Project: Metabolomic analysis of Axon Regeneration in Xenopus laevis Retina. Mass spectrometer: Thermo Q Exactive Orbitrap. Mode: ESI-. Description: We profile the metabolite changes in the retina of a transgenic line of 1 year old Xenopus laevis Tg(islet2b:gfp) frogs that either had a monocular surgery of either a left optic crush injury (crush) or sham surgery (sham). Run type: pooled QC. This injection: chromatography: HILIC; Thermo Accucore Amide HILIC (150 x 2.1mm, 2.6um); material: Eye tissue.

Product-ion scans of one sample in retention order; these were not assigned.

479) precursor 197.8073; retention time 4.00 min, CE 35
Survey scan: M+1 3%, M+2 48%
160.841 | 37%; 162.838 | 100%; 197.807 | 69%

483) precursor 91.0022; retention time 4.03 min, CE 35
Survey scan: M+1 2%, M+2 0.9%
51.248 | 69%; 54.966 | 59%; 62.044 | 60%; 63.357 | 51%; 65.293 | 61%; 66.408 | 77%; 66.437 | 62%; 69.072 | 56%; 70.448 | 60%; 70.708 | 53%; 70.739 | 71%; 85.549 | 66%; 87.715 | 100%; 87.718 | 53%; 87.721 | 100%

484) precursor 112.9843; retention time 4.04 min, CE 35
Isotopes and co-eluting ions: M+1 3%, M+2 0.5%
68.994 | 100%; 112.984 | 6%

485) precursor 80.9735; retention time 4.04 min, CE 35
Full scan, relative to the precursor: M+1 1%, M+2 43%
52.049 | 68%; 62.051 | 100%; 62.066 | 86%; 80.973 | 89%

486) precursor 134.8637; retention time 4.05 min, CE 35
61.987 | 2%; 89.023 | 15%; 92.024 | 4%; 134.864 | 100%

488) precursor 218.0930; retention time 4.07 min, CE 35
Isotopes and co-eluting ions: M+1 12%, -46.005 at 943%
156.056 | 17%; 172.087 | 100%; 173.090 | 7%

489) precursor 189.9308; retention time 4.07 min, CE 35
61.987 | 3%; 82.953 | 6%; 84.950 | 9%; 87.924 | 14%; 101.951 | 100%; 102.922 | 85%; 102.947 | 38%; 103.919 | 21%; 105.934 | 3%; 115.920 | 9%; 117.945 | 6%; 118.917 | 8%; 143.864 | 8%; 145.941 | 72%; 146.938 | 24%; 161.875 | 4%

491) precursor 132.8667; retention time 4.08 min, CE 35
87.007 | 2%; 105.044 | 1%; 132.867 | 100%

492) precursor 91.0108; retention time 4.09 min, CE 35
50.813 | 43%; 55.025 | 63%; 57.686 | 53%; 62.051 | 62%; 66.660 | 53%; 70.665 | 49%; 70.682 | 64%; 70.735 | 61%; 80.451 | 55%; 81.008 | 53%; 87.718 | 100%; 87.721 | 87%; 87.815 | 52%

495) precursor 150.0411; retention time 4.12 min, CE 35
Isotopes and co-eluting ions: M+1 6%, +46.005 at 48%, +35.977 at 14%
66.008 | 5%; 80.915 | 4%; 82.960 | 5%; 107.035 | 9%; 108.019 | 17%; 122.951 | 4%; 126.030 | 19%; 133.014 | 100%; 134.018 | 5%; 150.041 | 57%

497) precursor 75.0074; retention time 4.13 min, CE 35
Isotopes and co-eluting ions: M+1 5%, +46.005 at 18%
61.970 | 1%; 62.062 | 1%; 72.992 | 5%; 75.007 | 100%

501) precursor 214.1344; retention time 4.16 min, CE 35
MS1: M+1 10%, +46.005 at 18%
61.987 | 1%; 114.935 | 1%; 122.893 | 7%; 156.056 | 30%; 157.059 | 2%; 172.087 | 3%; 186.897 | 7%; 196.051 | 1%; 214.134 | 100%

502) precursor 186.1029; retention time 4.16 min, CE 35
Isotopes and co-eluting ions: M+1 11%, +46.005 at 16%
59.012 | 2%; 61.987 | 4%; 68.994 | 15%; 80.964 | 3%; 85.929 | 2%; 97.953 | 2%; 102.922 | 6%; 112.984 | 22%; 125.096 | 14%; 139.872 | 9%; 142.892 | 4%; 142.941 | 4%; 150.041 | 2%; 156.056 | 36%; 157.059 | 4%; 157.882 | 3%; 159.859 | 2%; 186.103 | 100%

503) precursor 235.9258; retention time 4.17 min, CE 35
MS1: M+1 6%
61.987 | 100%; 87.924 | 31%; 102.948 | 12%; 103.919 | 67%; 104.927 | 7%; 105.935 | 4%; 119.914 | 6%; 123.945 | 10%; 146.938 | 21%; 190.927 | 4%; 200.119 | 13%

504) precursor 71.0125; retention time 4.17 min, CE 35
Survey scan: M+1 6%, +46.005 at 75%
53.002 | 5%; 53.038 | 1%; 68.997 | 2%; 71.012 | 100%

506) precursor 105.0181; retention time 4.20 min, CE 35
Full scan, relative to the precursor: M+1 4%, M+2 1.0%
59.012 | 100%

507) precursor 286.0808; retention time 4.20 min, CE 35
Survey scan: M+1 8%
68.994 | 65%; 112.984 | 100%

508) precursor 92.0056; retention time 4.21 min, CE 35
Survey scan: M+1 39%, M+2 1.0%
51.173 | 59%; 54.818 | 57%; 55.175 | 60%; 77.607 | 60%; 78.528 | 66%; 79.279 | 67%; 81.059 | 75%; 82.870 | 81%; 87.719 | 100%

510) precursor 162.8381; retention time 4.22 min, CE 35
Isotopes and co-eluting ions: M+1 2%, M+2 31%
118.991 | 4%; 162.838 | 100%

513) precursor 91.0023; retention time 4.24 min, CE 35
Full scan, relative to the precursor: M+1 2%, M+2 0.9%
51.095 | 44%; 62.050 | 40%; 62.950 | 47%; 63.363 | 44%; 63.995 | 47%; 65.649 | 48%; 87.708 | 61%; 87.710 | 57%; 87.712 | 100%

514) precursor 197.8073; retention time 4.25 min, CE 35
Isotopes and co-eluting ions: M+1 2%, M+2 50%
160.841 | 38%; 162.838 | 100%; 197.807 | 68%

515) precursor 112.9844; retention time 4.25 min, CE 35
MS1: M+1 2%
68.994 | 100%; 112.984 | 6%

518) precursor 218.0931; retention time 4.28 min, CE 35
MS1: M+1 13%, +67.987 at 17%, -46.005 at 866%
156.056 | 24%; 172.087 | 100%; 173.090 | 6%

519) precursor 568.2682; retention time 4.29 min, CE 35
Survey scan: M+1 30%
78.958 | 29%; 96.968 | 4%; 152.995 | 100%; 171.005 | 4%; 481.236 | 10%

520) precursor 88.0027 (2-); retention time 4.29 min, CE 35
50.187 | 59%; 52.774 | 66%; 58.322 | 58%; 62.061 | 80%; 62.065 | 64%; 69.652 | 67%; 75.861 | 67%; 80.557 | 61%; 80.692 | 63%; 80.996 | 66%; 88.002 | 100%; 102.073 | 64%; 117.024 | 68%; 119.779 | 69%; 121.396 | 64%; 131.281 | 83%; 143.442 | 65%; 158.807 | 94%

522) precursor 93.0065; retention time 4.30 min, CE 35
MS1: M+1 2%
55.050 | 99%; 55.921 | 100%

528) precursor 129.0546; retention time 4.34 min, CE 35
70.945 | 4%; 82.953 | 100%; 83.024 | 6%; 84.008 | 18%; 84.942 | 34%; 85.028 | 16%; 86.060 | 4%; 88.039 | 7%; 91.875 | 3%; 93.975 | 3%; 129.054 | 7%

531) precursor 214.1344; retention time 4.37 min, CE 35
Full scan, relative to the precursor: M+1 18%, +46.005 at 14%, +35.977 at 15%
94.021 | 1%; 156.056 | 34%; 157.059 | 2%; 157.862 | 2%; 172.087 | 2%; 177.902 | 11%; 178.036 | 1%; 178.902 | 1%; 214.134 | 100%

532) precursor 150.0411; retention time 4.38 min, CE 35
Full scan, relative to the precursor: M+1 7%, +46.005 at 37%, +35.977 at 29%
66.008 | 6%; 80.915 | 6%; 80.964 | 3%; 81.005 | 3%; 82.960 | 4%; 91.876 | 5%; 94.956 | 9%; 105.044 | 9%; 107.035 | 5%; 108.019 | 22%; 121.954 | 10%; 122.951 | 45%; 126.030 | 15%; 133.014 | 100%; 134.012 | 3%; 134.018 | 7%; 150.041 | 46%

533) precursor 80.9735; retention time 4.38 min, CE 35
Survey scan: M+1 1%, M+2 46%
52.908 | 34%; 57.113 | 37%; 59.723 | 38%; 60.348 | 35%; 65.142 | 37%; 65.452 | 48%; 65.551 | 36%; 69.591 | 40%; 70.458 | 47%; 72.190 | 43%; 80.974 | 100%

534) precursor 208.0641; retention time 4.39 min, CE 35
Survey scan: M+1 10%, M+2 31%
156.056 | 10%; 157.862 | 7%; 159.859 | 14%; 162.838 | 7%; 163.846 | 5%; 172.087 | 100%; 173.090 | 9%

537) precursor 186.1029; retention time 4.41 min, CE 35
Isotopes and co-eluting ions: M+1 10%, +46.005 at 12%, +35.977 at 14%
54.989 | 1%; 55.022 | 1%; 61.987 | 4%; 80.964 | 2%; 82.953 | 2%; 91.875 | 2%; 97.064 | 2%; 125.096 | 13%; 133.014 | 2%; 142.941 | 1%; 147.925 | 1%; 150.041 | 6%; 151.025 | 2%; 156.056 | 31%; 157.059 | 3%; 159.014 | 1%; 186.103 | 100%

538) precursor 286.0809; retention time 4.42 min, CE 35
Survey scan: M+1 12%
68.994 | 79%; 112.984 | 100%

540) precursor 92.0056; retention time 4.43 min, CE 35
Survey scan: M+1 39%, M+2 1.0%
51.217 | 44%; 51.691 | 37%; 54.577 | 36%; 56.875 | 37%; 59.012 | 65%; 64.862 | 45%; 67.802 | 36%; 70.014 | 40%; 70.612 | 40%; 79.660 | 42%; 86.760 | 43%; 87.713 | 86%; 87.715 | 100%

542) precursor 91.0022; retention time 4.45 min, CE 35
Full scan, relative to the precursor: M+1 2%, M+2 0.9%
50.917 | 42%; 51.848 | 52%; 52.110 | 39%; 52.707 | 37%; 56.167 | 47%; 58.187 | 46%; 60.298 | 45%; 67.117 | 49%; 70.607 | 45%; 71.713 | 47%; 87.349 | 51%; 87.715 | 100%

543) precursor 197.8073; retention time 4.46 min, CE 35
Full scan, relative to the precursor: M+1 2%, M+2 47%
160.841 | 36%; 162.838 | 100%; 197.807 | 75%

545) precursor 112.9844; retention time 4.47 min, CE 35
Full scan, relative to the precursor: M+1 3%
68.994 | 100%; 112.984 | 6%

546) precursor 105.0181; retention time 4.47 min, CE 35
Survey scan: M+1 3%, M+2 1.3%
59.012 | 100%

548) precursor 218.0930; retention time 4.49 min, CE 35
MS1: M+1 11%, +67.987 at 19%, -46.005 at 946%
156.056 | 16%; 172.087 | 100%; 173.090 | 7%

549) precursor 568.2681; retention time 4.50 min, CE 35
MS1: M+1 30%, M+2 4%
78.958 | 27%; 96.968 | 4%; 152.995 | 100%; 171.005 | 4%; 481.236 | 13%

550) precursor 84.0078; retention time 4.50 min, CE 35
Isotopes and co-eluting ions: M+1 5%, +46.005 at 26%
54.994 | 15%; 62.585 | 14%; 63.907 | 17%; 67.307 | 15%; 68.955 | 100%; 78.657 | 15%

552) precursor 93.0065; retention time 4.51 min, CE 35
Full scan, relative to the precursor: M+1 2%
54.955 | 68%; 59.984 | 100%; 69.091 | 83%

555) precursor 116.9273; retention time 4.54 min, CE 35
59.012 | 3%; 71.012 | 7%; 71.049 | 1%; 73.028 | 14%; 75.007 | 1%; 99.007 | 1%; 99.924 | 23%; 100.925 | 3%; 116.927 | 100%

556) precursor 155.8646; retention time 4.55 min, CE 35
61.987 | 3%; 113.019 | 1%; 128.899 | 1%; 155.865 | 100%

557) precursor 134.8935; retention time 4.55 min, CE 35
89.023 | 7%; 92.024 | 1%; 99.924 | 5%; 134.893 | 100%

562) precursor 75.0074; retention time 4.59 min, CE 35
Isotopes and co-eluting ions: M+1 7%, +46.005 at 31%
54.965 | 1%; 55.078 | 1%; 59.964 | 1%; 60.992 | 1%; 72.992 | 5%; 75.007 | 100%

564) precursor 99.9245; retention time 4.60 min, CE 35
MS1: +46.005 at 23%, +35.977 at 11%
55.963 | 1%; 59.012 | 1%; 72.992 | 1%; 73.890 | 1%; 99.924 | 100%

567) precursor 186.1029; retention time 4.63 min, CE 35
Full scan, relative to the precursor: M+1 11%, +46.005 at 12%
50.042 | 1%; 54.961 | 1%; 59.012 | 3%; 61.987 | 5%; 125.096 | 20%; 129.054 | 2%; 141.054 | 2%; 143.106 | 2%; 150.041 | 2%; 156.056 | 38%; 157.059 | 3%; 181.926 | 2%; 186.103 | 100%

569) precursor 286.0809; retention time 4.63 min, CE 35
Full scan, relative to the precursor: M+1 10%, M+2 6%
68.994 | 100%; 112.984 | 97%

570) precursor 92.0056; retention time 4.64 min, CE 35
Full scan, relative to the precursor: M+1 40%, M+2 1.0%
53.201 | 55%; 54.755 | 45%; 55.039 | 49%; 58.527 | 44%; 59.012 | 85%; 59.278 | 48%; 70.584 | 48%; 70.602 | 55%; 71.072 | 56%; 86.301 | 53%; 87.714 | 90%; 87.717 | 100%; 88.437 | 49%

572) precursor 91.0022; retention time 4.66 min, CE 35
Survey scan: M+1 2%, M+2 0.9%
54.961 | 76%; 62.047 | 100%; 81.037 | 81%; 81.043 | 82%

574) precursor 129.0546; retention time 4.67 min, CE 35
54.973 | 4%; 61.943 | 3%; 61.987 | 6%; 62.056 | 4%; 81.064 | 4%; 82.953 | 100%; 83.024 | 6%; 84.008 | 40%; 84.942 | 44%; 85.028 | 14%; 86.060 | 5%; 88.039 | 13%; 91.875 | 7%; 101.023 | 5%; 129.054 | 13%

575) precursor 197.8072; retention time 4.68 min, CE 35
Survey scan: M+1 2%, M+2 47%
160.841 | 36%; 162.838 | 100%; 197.807 | 69%

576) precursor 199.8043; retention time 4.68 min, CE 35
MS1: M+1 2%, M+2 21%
162.838 | 100%; 164.835 | 90%; 199.804 | 95%

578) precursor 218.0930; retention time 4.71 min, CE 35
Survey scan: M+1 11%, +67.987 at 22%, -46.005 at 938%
156.056 | 19%; 172.087 | 100%; 173.090 | 7%

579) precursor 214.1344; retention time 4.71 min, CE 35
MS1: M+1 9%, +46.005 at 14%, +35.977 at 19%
62.035 | 2%; 91.875 | 4%; 120.898 | 2%; 155.867 | 9%; 156.056 | 49%; 157.059 | 2%; 157.862 | 3%; 162.838 | 5%; 172.087 | 6%; 189.223 | 2%; 190.914 | 2%; 214.134 | 100%

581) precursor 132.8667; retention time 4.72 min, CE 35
132.867 | 100%

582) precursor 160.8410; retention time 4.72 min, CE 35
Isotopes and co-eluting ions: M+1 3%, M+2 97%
157.862 | 1%; 160.841 | 100%

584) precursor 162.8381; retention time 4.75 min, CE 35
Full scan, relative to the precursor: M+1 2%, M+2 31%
118.991 | 3%; 159.859 | 1%; 162.838 | 100%

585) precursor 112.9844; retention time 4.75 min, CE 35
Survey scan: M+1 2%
68.994 | 100%; 112.984 | 6%

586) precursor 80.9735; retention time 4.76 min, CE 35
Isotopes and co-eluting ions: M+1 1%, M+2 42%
54.940 | 87%; 54.953 | 88%; 62.051 | 100%; 62.063 | 79%

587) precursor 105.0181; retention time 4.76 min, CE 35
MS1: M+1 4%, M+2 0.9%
59.012 | 100%

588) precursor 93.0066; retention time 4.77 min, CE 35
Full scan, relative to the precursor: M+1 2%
59.068 | 38%; 66.421 | 42%; 87.716 | 100%; 87.718 | 93%

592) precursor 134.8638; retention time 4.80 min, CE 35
89.023 | 2%; 134.864 | 100%

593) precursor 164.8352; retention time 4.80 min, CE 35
63.004 | 1%; 91.000 | 1%; 136.931 | 1%; 164.835 | 100%

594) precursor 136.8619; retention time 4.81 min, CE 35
91.002 | 10%; 92.919 | 1%; 93.033 | 2%; 136.862 | 100%

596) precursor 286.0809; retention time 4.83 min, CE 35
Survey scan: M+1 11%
68.994 | 47%; 112.984 | 100%

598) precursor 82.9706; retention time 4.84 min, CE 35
66.958 | 100%

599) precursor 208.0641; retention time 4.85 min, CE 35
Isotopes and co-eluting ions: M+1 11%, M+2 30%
156.056 | 8%; 157.862 | 16%; 159.859 | 34%; 162.838 | 15%; 163.846 | 15%; 172.087 | 100%; 173.090 | 8%

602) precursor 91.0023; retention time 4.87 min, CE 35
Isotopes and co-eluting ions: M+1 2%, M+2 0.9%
53.446 | 51%; 55.599 | 50%; 56.277 | 56%; 68.289 | 50%; 70.610 | 62%; 77.180 | 55%; 79.114 | 58%; 81.033 | 54%; 81.053 | 90%; 87.651 | 57%; 87.714 | 100%; 87.717 | 85%

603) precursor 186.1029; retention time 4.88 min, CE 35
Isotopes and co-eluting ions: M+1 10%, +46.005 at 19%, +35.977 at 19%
57.974 | 5%; 62.033 | 4%; 64.056 | 3%; 91.876 | 9%; 97.064 | 5%; 110.095 | 4%; 125.096 | 29%; 129.054 | 4%; 129.875 | 4%; 130.956 | 4%; 131.168 | 4%; 141.903 | 4%; 156.056 | 45%; 157.059 | 5%; 186.103 | 100%

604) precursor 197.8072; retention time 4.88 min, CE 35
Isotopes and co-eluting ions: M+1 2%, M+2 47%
160.841 | 36%; 162.838 | 100%; 197.807 | 61%

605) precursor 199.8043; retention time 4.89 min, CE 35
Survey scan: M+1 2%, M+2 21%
162.838 | 96%; 164.835 | 85%; 199.804 | 100%

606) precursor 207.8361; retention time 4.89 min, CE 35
156.056 | 7%; 157.862 | 13%; 159.859 | 26%; 162.838 | 12%; 163.846 | 12%; 172.087 | 100%
